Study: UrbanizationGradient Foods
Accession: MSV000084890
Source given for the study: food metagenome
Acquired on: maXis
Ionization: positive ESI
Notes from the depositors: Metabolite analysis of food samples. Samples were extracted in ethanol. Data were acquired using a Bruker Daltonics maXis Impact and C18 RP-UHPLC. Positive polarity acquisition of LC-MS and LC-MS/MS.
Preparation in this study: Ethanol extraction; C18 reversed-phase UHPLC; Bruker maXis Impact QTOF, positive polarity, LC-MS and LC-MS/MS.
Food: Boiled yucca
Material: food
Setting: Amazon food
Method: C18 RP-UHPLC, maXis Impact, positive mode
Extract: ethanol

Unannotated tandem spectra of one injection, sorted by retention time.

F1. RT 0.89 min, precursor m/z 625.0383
477.989 → 4
540.007 → 11
558.017 → 4
622.029 → 100
623.032 → 20

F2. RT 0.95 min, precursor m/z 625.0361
477.990 → 5
540.006 → 12
558.017 → 4
622.029 → 100
623.032 → 20

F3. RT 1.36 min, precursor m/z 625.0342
477.990 → 5
540.006 → 12
622.029 → 100
623.031 → 21

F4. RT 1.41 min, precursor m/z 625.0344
540.006 → 12
622.029 → 100
623.032 → 20

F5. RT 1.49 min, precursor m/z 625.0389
477.990 → 5
540.006 → 12
622.029 → 100
623.032 → 21

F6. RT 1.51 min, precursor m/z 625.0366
477.989 → 5
540.006 → 13
558.017 → 4
622.029 → 100
623.032 → 20

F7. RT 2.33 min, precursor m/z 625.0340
477.990 → 5
540.006 → 12
622.029 → 100
623.032 → 20

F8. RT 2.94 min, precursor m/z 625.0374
477.990 → 5
540.006 → 12
622.029 → 100
623.031 → 20

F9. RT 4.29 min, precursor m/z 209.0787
123.015 → 5
136.024 → 5
148.022 → 17
149.059 → 9
150.068 → 7
165.977 → 17
166.986 → 100
167.989 → 9
181.003 → 7
194.126 → 5

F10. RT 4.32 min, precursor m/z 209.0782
136.022 → 10
165.977 → 7
166.986 → 100
167.989 → 10
168.982 → 7

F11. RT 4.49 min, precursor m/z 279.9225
135.013 → 11
150.001 → 18
166.986 → 10
197.949 → 6
198.958 → 100
199.960 → 12
200.956 → 10
201.045 → 7

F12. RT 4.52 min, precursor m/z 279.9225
123.014 → 5
135.014 → 18
150.000 → 22
166.985 → 8
167.992 → 5
198.958 → 100
199.959 → 14
200.955 → 9
201.045 → 8

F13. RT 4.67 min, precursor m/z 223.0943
109.011 → 12
136.021 → 23
150.037 → 39
151.039 → 7
175.032 → 5
177.048 → 79
178.050 → 13
179.044 → 6
221.075 → 100

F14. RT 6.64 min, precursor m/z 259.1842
86.007 → 40
116.053 → 11
130.033 → 100
131.036 → 6
172.117 → 7

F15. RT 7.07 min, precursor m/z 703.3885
123.042 → 12
137.056 → 7
197.078 → 7
209.080 → 8
211.093 → 7
237.108 → 6
295.153 → 6
329.156 → 6
541.337 → 10
703.387 → 100

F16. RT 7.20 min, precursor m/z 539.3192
123.041 → 4
537.341 → 100
539.322 → 25

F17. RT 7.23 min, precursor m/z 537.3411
123.043 → 15
197.078 → 9
237.114 → 7
251.126 → 7
277.140 → 7
293.136 → 7
295.113 → 12
295.153 → 8
349.198 → 7
537.340 → 100

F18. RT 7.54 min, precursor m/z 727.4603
123.042 → 5
184.075 → 2
195.101 → 2
197.079 → 3
209.076 → 4
221.116 → 2
311.146 → 2
369.155 → 2
413.178 → 2
727.461 → 100

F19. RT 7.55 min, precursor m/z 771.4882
123.041 → 4
137.059 → 2
184.072 → 5
193.086 → 2
197.080 → 2
209.078 → 3
311.146 → 2
323.147 → 2
341.161 → 2
771.487 → 100

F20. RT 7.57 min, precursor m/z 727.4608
123.042 → 2
179.069 → 2
195.101 → 2
197.080 → 1
209.078 → 2
251.125 → 1
255.118 → 2
271.114 → 2
369.185 → 1
727.460 → 100

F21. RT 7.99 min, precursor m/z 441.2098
123.041 → 100
137.058 → 57
165.051 → 49
179.068 → 42
181.084 → 71
195.098 → 56
197.078 → 44
209.078 → 78
237.109 → 64
340.321 → 43

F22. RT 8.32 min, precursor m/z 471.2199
123.040 → 17
209.079 → 30
223.094 → 13
237.109 → 10
251.047 → 95
267.122 → 11
283.115 → 10
307.110 → 100
341.156 → 12
363.172 → 87

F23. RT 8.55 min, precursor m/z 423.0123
121.011 → 42
223.045 → 100
224.049 → 18
225.043 → 4
256.025 → 88
257.028 → 15
258.022 → 8

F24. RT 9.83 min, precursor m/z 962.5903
137.057 → 1
181.084 → 1
197.079 → 2
347.099 → 1
681.349 → 7
682.350 → 2
683.362 → 8
684.367 → 2
799.543 → 2
962.591 → 100

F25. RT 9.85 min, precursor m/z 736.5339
123.042 → 7
137.057 → 4
181.084 → 4
184.074 → 8
195.098 → 3
197.079 → 5
209.080 → 5
223.099 → 4
237.106 → 3
736.533 → 100

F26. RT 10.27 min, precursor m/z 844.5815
123.041 → 5
137.058 → 3
184.073 → 3
195.098 → 3
197.080 → 4
209.079 → 4
211.094 → 2
237.110 → 4
267.119 → 2
844.580 → 100

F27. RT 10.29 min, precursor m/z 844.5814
123.041 → 3
137.059 → 5
181.084 → 3
193.083 → 3
197.079 → 3
209.079 → 3
211.094 → 4
237.111 → 3
271.117 → 3
844.583 → 100

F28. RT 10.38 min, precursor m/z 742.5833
184.074 → 12
250.253 → 10
262.253 → 100
263.256 → 21
280.266 → 11
281.051 → 14
299.063 → 12
544.510 → 25
545.513 → 10
562.519 → 19

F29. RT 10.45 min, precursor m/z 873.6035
123.042 → 4
137.059 → 3
179.069 → 2
209.080 → 3
237.111 → 2
253.103 → 2
283.114 → 2
295.152 → 2
447.291 → 2
873.602 → 100

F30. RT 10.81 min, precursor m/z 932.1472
123.042 → 4
195.100 → 2
209.078 → 2
211.094 → 2
237.111 → 2
253.106 → 2
255.122 → 2
389.255 → 2
737.504 → 2
932.146 → 100

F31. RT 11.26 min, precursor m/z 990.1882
97.067 → 2
123.043 → 2
123.080 → 2
186.124 → 2
197.078 → 2
563.376 → 2
622.029 → 9
679.463 → 3
795.551 → 2
990.189 → 100

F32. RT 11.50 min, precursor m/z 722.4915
439.204 → 14
495.267 → 91
496.270 → 28
551.329 → 100
552.332 → 37
607.391 → 94
608.394 → 39
663.454 → 69
664.458 → 31
685.436 → 46

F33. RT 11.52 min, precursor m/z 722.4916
439.205 → 17
495.267 → 88
496.270 → 28
551.329 → 100
552.333 → 39
607.392 → 97
608.395 → 38
663.454 → 66
664.457 → 31
685.436 → 44

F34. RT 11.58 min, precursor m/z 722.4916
439.204 → 14
495.267 → 86
496.271 → 27
551.330 → 100
552.333 → 36
607.391 → 90
608.395 → 39
663.454 → 56
664.458 → 26
685.436 → 42

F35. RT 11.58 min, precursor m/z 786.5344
122.097 → 22
124.087 → 100
125.062 → 17
184.074 → 24
495.265 → 26
551.330 → 38
552.332 → 18
607.391 → 46
663.453 → 32
664.460 → 18

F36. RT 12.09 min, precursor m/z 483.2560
121.064 → 36
123.042 → 100
179.067 → 39
181.086 → 43
209.079 → 62
223.095 → 58
235.130 → 42
237.111 → 62
295.152 → 33
481.241 → 36

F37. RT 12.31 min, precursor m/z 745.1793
123.041 → 6
137.057 → 8
181.084 → 4
197.080 → 7
209.078 → 5
237.110 → 5
329.159 → 8
381.188 → 4
385.182 → 8
745.177 → 100

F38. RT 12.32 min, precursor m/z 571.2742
123.042 → 100
137.057 → 65
181.083 → 46
197.080 → 52
209.078 → 51
237.108 → 75
255.120 → 48
311.146 → 46
313.164 → 44
329.158 → 69

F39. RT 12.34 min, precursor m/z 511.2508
123.042 → 100
137.058 → 49
179.068 → 35
181.083 → 38
193.083 → 43
197.079 → 32
209.079 → 45
221.117 → 35
237.111 → 41
267.122 → 38

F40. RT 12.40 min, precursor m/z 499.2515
123.042 → 100
137.057 → 38
181.085 → 57
195.100 → 49
197.081 → 33
209.078 → 47
223.095 → 33
237.110 → 84
255.120 → 33
295.152 → 34

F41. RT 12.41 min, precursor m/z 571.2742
123.041 → 100
137.058 → 65
179.070 → 42
181.084 → 74
195.100 → 42
197.078 → 61
209.081 → 52
311.148 → 51
325.162 → 43
329.158 → 73

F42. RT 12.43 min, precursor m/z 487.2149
123.042 → 81
137.057 → 29
179.066 → 28
181.083 → 35
195.099 → 32
197.079 → 55
209.079 → 100
223.094 → 27
251.124 → 28
283.117 → 28

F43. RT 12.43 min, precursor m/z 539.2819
123.043 → 100
193.085 → 44
195.100 → 36
209.080 → 46
223.094 → 30
237.111 → 50
282.281 → 54
295.117 → 43
537.257 → 42
539.283 → 30

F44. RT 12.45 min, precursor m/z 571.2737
123.042 → 100
137.058 → 52
181.084 → 48
193.084 → 38
195.100 → 43
197.078 → 59
209.080 → 64
237.109 → 46
295.152 → 34
329.157 → 45

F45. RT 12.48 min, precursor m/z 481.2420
123.042 → 100
179.070 → 53
181.082 → 45
195.098 → 44
209.079 → 57
223.095 → 54
235.131 → 51
237.110 → 74
479.260 → 40
481.246 → 43

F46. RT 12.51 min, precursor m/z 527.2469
123.042 → 100
137.057 → 43
179.069 → 37
181.087 → 38
193.085 → 50
197.079 → 36
209.079 → 80
223.096 → 32
251.125 → 32
267.120 → 54

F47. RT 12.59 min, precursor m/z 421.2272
123.042 → 59
146.982 → 34
179.070 → 35
193.084 → 50
223.096 → 37
235.130 → 29
237.109 → 43
321.146 → 33
419.312 → 46
421.225 → 100

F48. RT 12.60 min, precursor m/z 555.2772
123.042 → 100
137.058 → 54
181.083 → 52
197.080 → 42
209.079 → 65
237.110 → 98
251.124 → 35
253.105 → 36
295.119 → 41
311.148 → 37

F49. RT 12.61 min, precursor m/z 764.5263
123.042 → 7
137.058 → 7
197.080 → 9
209.080 → 7
223.095 → 5
237.109 → 7
255.122 → 6
329.157 → 6
385.182 → 6
764.526 → 100

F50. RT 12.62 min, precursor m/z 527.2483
123.043 → 100
137.058 → 44
179.069 → 28
181.083 → 36
197.079 → 29
209.080 → 44
223.096 → 30
237.111 → 39
251.126 → 27
267.122 → 28

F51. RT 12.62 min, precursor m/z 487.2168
123.042 → 80
137.057 → 44
181.083 → 50
183.063 → 28
197.079 → 43
209.080 → 100
223.094 → 43
255.119 → 23
265.105 → 24
283.118 → 26

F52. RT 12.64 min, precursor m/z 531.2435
123.041 → 100
137.058 → 53
179.069 → 45
195.098 → 36
197.080 → 75
209.079 → 45
255.122 → 49
267.121 → 38
271.117 → 38
529.460 → 44

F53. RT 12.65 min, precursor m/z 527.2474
123.041 → 100
137.058 → 53
181.085 → 60
193.083 → 46
197.080 → 52
209.080 → 71
223.096 → 40
237.108 → 54
265.106 → 35
267.120 → 62

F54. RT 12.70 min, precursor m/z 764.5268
123.042 → 8
137.057 → 6
197.079 → 9
209.079 → 7
211.097 → 4
237.109 → 4
255.122 → 7
329.161 → 4
403.195 → 4
764.525 → 100

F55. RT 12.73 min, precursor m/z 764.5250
123.042 → 13
137.058 → 9
181.084 → 6
197.078 → 9
237.111 → 5
255.122 → 6
367.174 → 4
369.193 → 4
403.195 → 6
764.526 → 100

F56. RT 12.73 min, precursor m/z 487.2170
123.042 → 83
137.058 → 56
181.084 → 33
193.085 → 29
197.078 → 67
209.079 → 100
223.095 → 33
255.119 → 34
267.117 → 27
283.115 → 32

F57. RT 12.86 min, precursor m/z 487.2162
123.042 → 81
137.057 → 39
181.083 → 32
197.078 → 44
209.080 → 100
223.096 → 32
255.123 → 26
267.121 → 19
283.117 → 25
297.132 → 18

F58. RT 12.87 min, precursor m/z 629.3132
123.042 → 93
137.058 → 67
181.083 → 51
183.062 → 42
197.079 → 76
209.079 → 68
237.111 → 46
311.147 → 61
329.159 → 100
341.160 → 47

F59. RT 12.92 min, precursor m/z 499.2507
123.042 → 100
137.057 → 59
179.068 → 46
179.105 → 37
181.084 → 60
193.085 → 36
197.079 → 40
209.080 → 66
237.110 → 53
251.124 → 38

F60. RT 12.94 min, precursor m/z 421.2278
123.042 → 54
146.982 → 51
193.085 → 44
209.079 → 37
237.110 → 42
321.141 → 47
419.244 → 33
419.273 → 38
419.313 → 43
421.224 → 100

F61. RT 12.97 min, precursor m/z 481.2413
123.042 → 100
137.057 → 40
181.084 → 42
193.084 → 60
195.100 → 34
209.078 → 42
235.130 → 36
237.111 → 76
295.152 → 33
479.259 → 35

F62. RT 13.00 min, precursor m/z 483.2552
123.042 → 100
137.057 → 41
179.068 → 34
181.084 → 44
195.099 → 37
209.079 → 44
223.096 → 43
237.110 → 63
295.153 → 44
483.257 → 34

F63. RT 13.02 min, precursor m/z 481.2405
123.042 → 100
179.068 → 36
181.084 → 41
193.084 → 51
209.079 → 52
235.130 → 42
237.110 → 87
251.126 → 35
267.121 → 30
295.152 → 31
